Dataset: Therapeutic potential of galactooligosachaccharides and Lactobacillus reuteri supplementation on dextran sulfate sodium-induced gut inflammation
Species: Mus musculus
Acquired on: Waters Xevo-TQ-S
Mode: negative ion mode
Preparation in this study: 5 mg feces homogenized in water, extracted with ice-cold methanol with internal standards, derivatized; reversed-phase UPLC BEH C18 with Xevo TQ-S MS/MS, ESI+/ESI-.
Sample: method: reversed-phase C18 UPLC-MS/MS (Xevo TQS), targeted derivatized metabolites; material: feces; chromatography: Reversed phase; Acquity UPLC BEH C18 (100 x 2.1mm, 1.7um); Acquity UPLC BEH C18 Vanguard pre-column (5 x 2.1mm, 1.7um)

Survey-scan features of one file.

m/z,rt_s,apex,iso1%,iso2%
432.100,802,4.0e5,-,-
432.100,823,4.9e5,-,-
416.100,823,8.2e3,-,-
416.100,830,4.2e3,-,-
